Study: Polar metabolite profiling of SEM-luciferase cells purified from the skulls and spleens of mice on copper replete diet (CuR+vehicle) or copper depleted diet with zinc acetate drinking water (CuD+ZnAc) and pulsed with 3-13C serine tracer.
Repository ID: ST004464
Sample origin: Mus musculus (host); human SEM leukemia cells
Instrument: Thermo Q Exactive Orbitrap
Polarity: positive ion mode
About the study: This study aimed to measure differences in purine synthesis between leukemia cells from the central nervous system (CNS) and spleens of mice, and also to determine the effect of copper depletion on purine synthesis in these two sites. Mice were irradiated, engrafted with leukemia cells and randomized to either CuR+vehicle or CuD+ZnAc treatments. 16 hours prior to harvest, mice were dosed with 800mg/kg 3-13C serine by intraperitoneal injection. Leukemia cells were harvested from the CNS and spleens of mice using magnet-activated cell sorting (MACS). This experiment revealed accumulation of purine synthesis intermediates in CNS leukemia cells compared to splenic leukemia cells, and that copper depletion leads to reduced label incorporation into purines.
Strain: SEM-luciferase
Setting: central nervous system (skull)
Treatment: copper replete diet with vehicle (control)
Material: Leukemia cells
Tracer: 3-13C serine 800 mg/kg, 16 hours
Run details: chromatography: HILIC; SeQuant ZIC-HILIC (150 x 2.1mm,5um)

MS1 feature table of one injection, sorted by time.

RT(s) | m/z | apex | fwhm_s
185 | 843.918 | 5.4e5 | 30
185 | 175.097 | 4.9e5 | 9
185 | 165.113 | 4.6e5 | 9
185 | 166.097 | 4.6e5 | 23
185 | 696.403 | 3.7e5 | 15
185 | 138.066 | 3.6e5 | 5
185 | 349.167 | 2.4e5 | 25
185 | 396.310 | 2.3e5 | 16
185 | 299.150 | 1.9e5 | 25
186 | 830.876 | 8.8e5 | 29
186 | 751.378 | 2.6e5 | 18
186 | 142.086 | 2.6e5 | 13
186 | 403.096 | 2.2e5 | 11
188 | 431.011 | 1.7e5 | 10
188 | 522.322 | 1.6e5 | 9
189 | 254.205 | 1.6e5 | 14
190 | 125.090 | 2.7e5 | 14
190 | 134.096 | 2.4e5 | 14
190 | 75.055 | 2.3e5 | 63
190 | 216.192 | 2.1e5 | 49
190 | 736.399 | 2.1e5 | 10
190 | 264.071 | 2.0e5 | 13
190 | 188.127 | 2.0e5 | 22
190 | 163.075 | 1.8e5 | 18
190 | 150.054 | 1.8e5 | 13
190 | 171.185 | 1.6e5 | 33
191 | 380.148 | 5.4e5 | 110
191 | 436.906 | 3.9e5 | 48
191 | 653.380 | 1.8e5 | 6
191 | 512.382 | 1.4e5 | 16
192 | 155.106 | 2.3e5 | 53
192 | 481.232 | 1.9e5 | 7
192 | 172.096 | 1.8e5 | 30
193 | 113.070 | 1.1e6 | 16
193 | 844.407 | 6.8e5 | 55
193 | 491.953 | 5.5e5 | 102
193 | 168.065 | 4.2e5 | 19
193 | 71.938 | 4.1e5 | 101
193 | 251.179 | 2.9e5 | 25
193 | 294.106 | 2.6e5 | 47
193 | 621.406 | 2.6e5 | 30
193 | 517.271 | 2.1e5 | 16
193 | 649.348 | 2.0e5 | 9
193 | 258.072 | 1.6e5 | 21
193 | 693.375 | 1.3e5 | 8
194 | 253.098 | 1.1e6 | 162
194 | 650.434 | 3.3e5 | 78
194 | 283.180 | 1.9e5 | 9
194 | 437.210 | 1.7e5 | 10
194 | 142.122 | 1.5e5 | 11
196 | 255.037 | 6.7e5 | 8
196 | 270.095 | 5.1e5 | 115
196 | 393.189 | 1.9e5 | 11
197 | 459.041 | 2.2e5 | 22
197 | 844.921 | 1.7e5 | 10
197 | 186.148 | 1.7e5 | 19
197 | 192.137 | 1.6e5 | 14
197 | 682.453 | 1.4e5 | 9
197 | 269.099 | 1.2e5 | 16
198 | 241.088 | 2.9e5 | 14
198 | 72.050 | 2.4e5 | 75
198 | 328.095 | 2.4e5 | 56
198 | 349.167 | 2.4e5 | 15
198 | 220.124 | 2.3e5 | 39
198 | 245.188 | 2.2e5 | 62
198 | 283.069 | 2.0e5 | 62
198 | 370.312 | 1.9e5 | 87
198 | 72.049 | 1.9e5 | 102
198 | 780.558 | 1.8e5 | 6
198 | 420.295 | 1.7e5 | 18
198 | 446.201 | 1.3e5 | 14
198 | 274.266 | 1.3e5 | 5
199 | 131.033 | 4.3e5 | 11
199 | 257.107 | 2.1e5 | 7
199 | 384.203 | 2.1e5 | 13
199 | 380.317 | 1.5e5 | 8
199 | 324.275 | 1.5e5 | 8
200 | 215.136 | 4.9e5 | 52
200 | 146.117 | 4.4e5 | 46
200 | 345.215 | 2.5e5 | 18
200 | 174.112 | 2.0e5 | 32
201 | 371.208 | 2.8e5 | 13
201 | 156.101 | 1.7e5 | 45
203 | 71.939 | 5.6e5 | 72
203 | 220.126 | 2.6e5 | 38
203 | 369.332 | 2.1e5 | 45
203 | 169.060 | 1.7e5 | 24
203 | 377.307 | 1.3e5 | 11
203 | 362.141 | 1.1e5 | 9
204 | 127.086 | 5.3e5 | 22
204 | 845.410 | 3.9e5 | 50
204 | 368.296 | 2.9e5 | 30
204 | 150.026 | 2.9e5 | 47
204 | 219.053 | 2.4e5 | 21
204 | 203.110 | 2.1e5 | 25
204 | 869.915 | 2.1e5 | 37
204 | 112.075 | 1.6e5 | 31
204 | 246.108 | 1.6e5 | 29
204 | 235.003 | 1.5e5 | 10
204 | 84.284 | 1.3e5 | 22
